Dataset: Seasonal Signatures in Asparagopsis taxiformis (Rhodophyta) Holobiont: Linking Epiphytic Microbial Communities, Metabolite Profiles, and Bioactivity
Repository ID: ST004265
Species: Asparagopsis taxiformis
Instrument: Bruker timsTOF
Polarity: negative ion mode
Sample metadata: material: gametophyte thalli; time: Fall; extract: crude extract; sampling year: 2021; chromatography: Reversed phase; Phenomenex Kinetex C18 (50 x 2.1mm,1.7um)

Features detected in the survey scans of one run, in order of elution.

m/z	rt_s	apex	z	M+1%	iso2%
639.3339	489	3.0e3	-	-	-
517.2856	489	1.6e3	-	-	-
517.3374	490	3.5e3	-	-	-
577.3580	491	2.5e3	-	-	-
114.9340	491	1.0e3	-	-	-
669.3840	493	3.5e3	-	-	-
456.2738	494	3.2e3	-	-	-
675.4319	496	2.9e3	-	-	-
770.8759	496	2.6e3	-	-	-
768.8699	496	2.3e3	-	-	-
860.8058	497	2.0e3	-	-	-
221.1548	497	1.2e3	-	-	-
645.0002	499	3.5e3	-	-	-
311.2597	499	1.7e3	-	-	-
571.8453	500	2.1e3	-	-	-
583.5133	501	3.3e3	-	-	-
559.4221	501	1.6e3	-	-	-
506.3253	503	2.9e3	-	-	-
443.1410	503	2.7e3	-	-	-
433.3315	504	2.0e3	-	-	-
438.8188	505	3.4e3	-	-	-
499.7873	505	2.8e3	-	-	-
396.3483	505	2.7e3	-	-	-
549.2953	505	1.5e3	-	-	-
547.3165	508	1.6e3	-	-	-
312.2902	508	1.5e3	-	-	-
532.3404	510	3.6e3	-	-	-
463.2885	510	3.1e3	-	-	-
734.9925	510	2.5e3	-	-	-
892.8317	510	1.8e3	-	-	-
547.4217	511	2.4e3	-	-	-
813.5722	512	2.7e3	-	-	-
589.3588	514	3.6e3	-	-	-
635.3649	514	3.5e3	-	-	-
619.4614	514	3.3e3	-	-	-
626.9622	514	3.1e3	-	-	-
660.9415	514	2.4e3	-	-	-
662.9382	514	2.3e3	-	-	-
679.3659	515	2.4e3	-	-	-
343.2673	515	2.1e3	-	-	-
429.2471	515	1.7e3	-	-	-
752.8751	515	1.7e3	-	-	-
433.3323	516	3.6e3	-	-	-
814.5748	516	1.7e3	-	-	-
545.3881	518	3.1e3	-	-	-
585.8606	518	3.1e3	-	-	-
479.3362	518	1.6e3	-	-	-
427.3794	519	3.2e3	-	-	-
513.8032	519	3.2e3	-	-	-
117.9287	519	3.0e3	-	-	-
786.8361	521	2.4e3	-	-	-
788.8346	521	2.4e3	-	-	-
800.8968	521	2.2e3	-	-	-
579.3726	522	3.1e3	-	-	-
519.3547	522	3.0e3	-	-	-
764.9202	522	2.8e3	-	-	-
871.4865	523	2.9e3	-	-	-
365.2178	524	1.5e3	-	-	-
270.2516	524	1.1e3	-	-	-
398.3272	526	3.6e3	-	-	-
467.3174	529	2.5e3	-	-	-
170.8451	529	1.4e3	-	-	-
799.5564	529	1.3e3	-	-	-
428.3375	530	3.4e3	-	-	-
350.3063	530	2.9e3	-	-	-
341.2696	530	2.7e3	-	-	-
414.3219	530	2.0e3	-	-	-
487.1912	530	1.5e3	-	-	-
174.8408	530	1.4e3	-	-	-
468.2348	530	1.2e3	-	-	-
652.5620	532	1.2e3	-	-	-
467.2314	535	3.4e3	-	-	-
221.1545	535	1.3e3	-	-	-
271.2280	535	1.3e3	-	-	-
599.8753	536	3.3e3	-	-	-
355.3208	538	1.7e3	-	-	-
666.5777	538	1.2e3	-	-	-
896.5419	539	3.4e3	-	-	-
255.9054	539	3.3e3	-	-	-
626.9785	539	1.5e3	-	-	-
383.1747	539	1.5e3	-	-	-
495.3179	541	1.8e3	-	-	-
761.4500	543	3.7e3	-	-	-
595.4723	543	2.0e3	-	-	-
909.3767	543	1.9e3	-	-	-
367.1620	543	1.5e3	-	-	-
423.0271	543	1.3e3	-	-	-
672.2929	544	3.4e3	-	-	-
489.1897	544	1.6e3	-	-	-
689.3670	546	2.9e3	-	-	-
411.1693	546	2.7e3	-	-	-
863.3943	546	1.4e3	-	-	-
144.9647	546	1.4e3	-	-	-
923.3014	547	1.8e3	-	-	-
1099.2912	547	1.4e3	-	-	-
939.4277	547	1.1e3	-	-	-
673.2964	549	1.2e3	-	-	-
587.4535	551	2.9e3	-	-	-
666.3021	553	2.3e3	-	-	-
613.8922	553	1.9e3	-	-	-
656.9908	553	1.4e3	-	-	-
547.4216	553	1.4e3	-	-	-
680.3172	556	3.6e3	-	-	-
516.2878	556	3.2e3	-	-	-
640.3027	556	1.9e3	-	-	-
1145.2774	556	1.8e3	-	-	-
410.2659	558	2.0e3	-	-	-
476.2749	558	1.5e3	-	-	-
784.8825	559	3.3e3	-	-	-
441.2627	559	2.1e3	-	-	-
589.3367	561	2.2e3	-	-	-
135.8948	561	1.7e3	-	-	-
588.3408	561	1.6e3	-	-	-
186.9261	565	1.5e3	-	-	-
679.2748	567	1.3e3	-	-	-
655.4576	568	1.3e3	-	-	-
654.4604	568	1.2e3	-	-	-
605.4775	570	2.2e3	-	-	-
550.3840	570	1.2e3	-	-	-
282.2805	572	2.1e3	-	-	-
603.4294	574	3.1e3	-	-	-
470.9688	576	1.8e3	-	-	-
1163.2427	578	2.0e3	-	-	-
717.4691	578	1.3e3	-	-	-
582.3586	578	1.3e3	-	-	-
511.2603	581	1.4e3	-	-	-
226.8333	583	1.7e3	-	-	-
651.4945	585	3.7e3	-	-	-
695.5464	585	1.2e3	-	-	-
1005.3844	587	2.7e3	-	-	-
228.8329	587	2.6e3	-	-	-
369.3012	589	2.1e3	-	-	-
705.4707	589	1.6e3	-	-	-
435.2960	589	1.4e3	-	-	-
230.8312	589	1.1e3	-	-	-
406.2883	590	2.1e3	-	-	-
813.5720	590	1.7e3	-	-	-
421.2808	590	1.2e3	-	-	-
380.7137	592	1.1e3	-	-	-
199.1705	592	1.0e3	-	-	-
473.2823	594	3.1e3	-	-	-
556.3004	594	2.8e3	-	-	-
405.0369	594	2.5e3	-	-	-
837.4318	594	1.9e3	-	-	-
305.0028	594	1.5e3	-	-	-
556.2682	594	1.5e3	-	-	-
355.3218	594	1.2e3	-	-	-
476.2756	596	3.9e3	-	-	-
496.2817	596	3.2e3	-	-	-
332.2968	596	3.2e3	-	-	-
488.2572	596	3.1e3	-	-	-
666.3017	596	2.9e3	-	-	-
680.3173	596	2.2e3	-	-	-
297.2801	597	1.8e3	-	-	-
555.2666	601	2.9e3	-	-	-
715.4995	601	2.7e3	-	-	-
239.0601	606	3.4e3	-	-	-
165.0409	608	2.5e3	-	-	-
702.3027	608	2.1e3	-	-	-
285.1261	608	1.5e3	-	-	-
653.5102	610	3.6e3	-	-	-
313.0785	610	3.5e3	-	-	-
135.8948	610	1.5e3	-	-	-
538.4469	613	3.8e3	-	-	-
700.2891	613	2.9e3	-	-	-
931.3752	613	1.8e3	-	-	-
221.1550	613	1.8e3	-	-	-
378.2961	613	1.3e3	-	-	-
441.2627	615	3.7e3	1	43	-
603.4659	615	2.9e3	-	-	-
328.2859	617	2.7e3	-	-	-
352.2045	617	1.2e3	-	-	-
553.3108	617	1.2e3	-	-	-
963.6242	619	1.4e3	-	-	-
367.2620	621	1.3e3	-	-	-
365.2650	623	3.2e3	-	-	-
725.4540	623	1.6e3	-	-	-
484.3040	623	1.2e3	-	-	-
815.5428	625	3.3e3	1	48	46
733.5016	626	2.8e3	-	-	-
630.5096	626	2.2e3	-	-	-
720.4895	626	2.1e3	-	-	-
644.5252	626	1.7e3	-	-	-
677.2809	626	1.6e3	-	-	-
585.5278	626	1.5e3	-	-	-
1046.5190	628	2.4e3	-	-	-
853.5324	628	2.1e3	-	-	-
391.0208	628	2.0e3	-	-	-
835.5586	628	1.8e3	-	-	-
196.9105	628	1.7e3	-	-	-
720.3187	628	1.4e3	-	-	-
640.3015	628	1.4e3	-	-	-
496.2812	628	1.4e3	-	-	-
489.3799	628	1.2e3	-	-	-
523.3358	628	1.2e3	-	-	-
294.1788	628	1.0e3	-	-	-
678.2772	630	1.5e3	-	-	-
597.8973	632	3.1e3	-	-	-
692.2644	632	1.9e3	-	-	-
230.8313	632	1.4e3	-	-	-
750.3048	634	3.4e3	-	-	-
847.4966	634	2.1e3	-	-	-
682.3331	636	3.9e3	-	-	-
759.5180	636	3.7e3	-	-	-
833.6763	636	3.3e3	-	-	-
737.2918	636	2.9e3	-	-	-
791.5300	636	1.7e3	-	-	-
615.3633	636	1.4e3	-	-	-
548.4240	638	2.9e3	-	-	-
851.5520	638	2.8e3	-	-	-
687.4872	638	2.1e3	-	-	-
418.3426	638	2.1e3	-	-	-
126.9360	638	1.5e3	-	-	-
525.3102	640	3.8e3	-	-	-
724.6091	640	3.4e3	1	45	-
837.5725	640	3.1e3	1	61	-
714.5803	640	2.8e3	-	-	-
582.3580	640	2.3e3	-	-	-
141.0168	640	1.6e3	-	-	-
775.5556	640	1.5e3	-	-	-
872.4610	640	1.4e3	-	-	-
487.3650	640	1.3e3	-	-	-
678.6029	641	3.7e3	1	55	-
479.3047	641	2.7e3	-	-	-
824.5570	641	2.2e3	-	-	-
1003.7120	641	2.1e3	-	-	-
789.5657	641	1.3e3	-	-	-
665.4890	643	3.8e3	-	-	-
726.2594	643	2.6e3	-	-	-
623.4521	643	2.6e3	-	-	-
491.3220	643	2.0e3	-	-	-
691.2856	643	1.9e3	-	-	-
738.6246	643	1.4e3	-	-	-
680.2769	643	1.1e3	-	-	-
556.2697	643	1.1e3	-	-	-
403.3245	645	3.6e3	-	-	-
711.4214	645	2.9e3	-	-	-
807.5248	645	2.7e3	-	-	-
363.1847	645	2.0e3	-	-	-
708.2489	645	1.8e3	-	-	-
655.5512	645	1.5e3	-	-	-
341.0040	647	2.7e3	-	-	-
805.5228	647	2.5e3	-	-	-
717.6102	647	2.5e3	-	-	-
531.3724	647	1.5e3	-	-	-
425.1864	647	1.2e3	-	-	-
907.4608	649	2.4e3	-	-	-
905.4600	649	2.4e3	-	-	-
827.5071	649	1.8e3	-	-	-
625.5047	651	2.7e3	1	52	-
196.8426	651	2.0e3	-	-	-
695.3894	651	1.9e3	-	-	-
777.5294	651	1.8e3	-	-	-
591.4298	651	1.8e3	-	-	-
1046.5190	651	1.7e3	-	-	-
232.9246	653	3.5e3	-	-	-
611.4892	653	3.0e3	-	-	-
467.2321	653	2.5e3	-	-	-
727.4169	653	2.2e3	-	-	-
670.5636	653	2.0e3	-	-	-
597.4291	653	1.9e3	-	-	-
743.4486	653	1.9e3	-	-	-
696.6137	653	1.8e3	-	-	-
199.1703	653	1.7e3	-	-	-
732.5899	653	1.5e3	-	-	-
738.4704	655	2.0e3	-	-	-
886.6609	655	1.9e3	-	-	-
563.5517	655	1.5e3	-	-	-
311.1687	655	1.5e3	-	-	-
221.1544	655	1.4e3	-	-	-
253.0932	657	3.4e3	-	-	-
725.4397	657	3.3e3	-	-	-
555.3089	657	3.2e3	-	-	-
624.5614	657	2.8e3	-	-	-
1029.7276	657	2.5e3	-	-	-
897.4904	657	2.3e3	-	-	-
724.4998	657	2.1e3	-	-	-
660.5335	657	2.1e3	-	-	-
718.5738	657	2.1e3	-	-	-
755.4254	657	1.9e3	-	-	-
933.4732	657	1.8e3	-	-	-
740.2186	657	1.8e3	-	-	-
779.5156	657	1.6e3	-	-	-
129.0556	657	1.6e3	-	-	-
601.3545	657	1.5e3	-	-	-
705.1445	657	1.5e3	3	129	-
705.1890	657	1.2e3	-	-	-
755.5277	658	3.7e3	1	57	62
357.3196	658	3.2e3	-	-	-
799.5553	658	2.9e3	1	53	-
647.3055	658	2.9e3	-	-	-
539.3261	658	2.6e3	-	-	-
553.3110	658	2.4e3	-	-	-
840.5901	658	2.4e3	-	-	-
828.5384	658	2.4e3	-	-	-
845.6356	658	2.4e3	1	76	-
455.2710	658	2.2e3	-	-	-
561.4374	658	2.2e3	-	-	-
760.6196	658	2.1e3	-	-	-
633.2862	658	2.1e3	-	-	-
421.1484	658	2.0e3	-	-	-
365.2180	658	1.8e3	-	-	-
526.3124	658	1.8e3	-	-	-
835.5661	658	1.7e3	-	-	-
738.2184	658	1.5e3	-	-	-
511.2594	658	1.5e3	-	-	-
171.1028	658	1.5e3	-	-	-
680.4762	658	1.4e3	-	-	-
773.6317	658	1.4e3	-	-	-
480.3076	658	1.3e3	-	-	-
612.3842	658	1.3e3	-	-	-
515.2815	660	3.6e3	-	-	-
118.9184	660	3.2e3	-	-	-
737.4698	660	3.2e3	-	-	-
719.5509	660	3.1e3	1	66	-
765.5550	660	2.8e3	-	-	-
763.5775	660	2.8e3	1	50	-
585.3597	660	2.8e3	-	-	-
715.4196	660	2.7e3	-	-	-
657.3342	660	2.6e3	-	-	-
121.0294	660	2.6e3	-	-	-
311.1173	660	2.4e3	-	-	-
103.0037	660	2.4e3	-	-	-
443.1412	660	2.4e3	-	-	-
383.1747	660	2.3e3	-	-	-
717.5733	660	2.3e3	-	-	-
645.5142	660	2.2e3	-	-	-
631.2887	660	2.0e3	-	-	-
753.5475	660	1.8e3	-	-	-
187.8769	660	1.8e3	-	-	-
237.0987	660	1.7e3	-	-	-
669.6032	660	1.6e3	-	-	-
813.5286	660	1.6e3	-	-	-
355.3213	660	1.6e3	-	-	-
404.3276	660	1.4e3	-	-	-
816.5477	660	1.4e3	-	-	-
124.9912	660	1.2e3	-	-	-
411.3836	662	3.8e3	-	-	-
485.2711	662	3.4e3	-	-	-
817.5110	662	3.4e3	-	-	-
731.4371	662	3.0e3	1	56	55
917.4602	662	2.8e3	1	65	-
614.3578	662	2.4e3	-	-	-
695.5460	662	2.3e3	-	-	-
481.3023	662	2.1e3	-	-	-
718.6103	662	2.0e3	-	-	-
732.3295	662	1.9e3	-	-	-
262.8213	662	1.8e3	-	-	-
779.5700	662	1.8e3	-	-	-
839.5493	662	1.8e3	-	-	-
813.5720	662	1.8e3	-	-	-
174.0771	662	1.6e3	-	-	-
641.4580	662	1.5e3	-	-	-
265.1478	662	1.4e3	-	-	-
759.6173	664	3.7e3	-	-	-
909.4293	664	3.3e3	-	-	-
299.0445	664	2.9e3	-	-	-
907.4332	664	2.3e3	-	-	-
170.8450	664	2.2e3	-	-	-
595.4523	664	2.2e3	-	-	-
624.5748	664	2.1e3	-	-	-
550.3852	664	2.1e3	-	-	-
487.2685	664	2.1e3	-	-	-
682.3331	664	2.0e3	-	-	-
831.5262	664	1.9e3	-	-	-
517.2808	664	1.9e3	-	-	-
746.3443	664	1.8e3	-	-	-
615.3631	664	1.6e3	-	-	-
691.5796	666	3.8e3	-	-	-
288.7786	666	2.6e3	-	-	-
611.3825	666	2.4e3	-	-	-
766.5574	666	1.6e3	-	-	-
343.2672	666	1.5e3	-	-	-
735.5252	667	3.3e3	1	63	-
835.5203	667	2.9e3	-	-	-
141.0170	667	1.9e3	-	-	-
174.8409	667	1.8e3	-	-	-
815.5868	667	1.7e3	-	-	-
236.1053	667	1.3e3	-	-	-
761.5347	668	3.1e3	-	-	-
262.8383	668	3.0e3	-	-	-
300.2544	668	2.8e3	-	-	-
757.4636	668	2.3e3	-	-	-
127.0014	668	2.1e3	-	-	-
383.3526	668	1.7e3	-	-	-
725.4535	668	1.7e3	-	-	-
727.5350	670	3.3e3	-	-	-
578.4783	670	3.2e3	-	-	-
688.2672	670	2.9e3	-	-	-
1029.3983	670	2.1e3	-	-	-
901.4406	670	2.0e3	-	-	-
699.5230	670	1.9e3	-	-	-
381.3731	670	1.6e3	-	-	-
359.0148	671	3.8e3	-	-	-
965.4467	671	3.0e3	-	-	-
436.8553	671	2.2e3	-	-	-
741.5513	671	2.1e3	-	-	-
955.4184	671	2.1e3	-	-	-
367.3578	671	1.1e3	-	-	-
130.9441	672	3.9e3	-	-	-
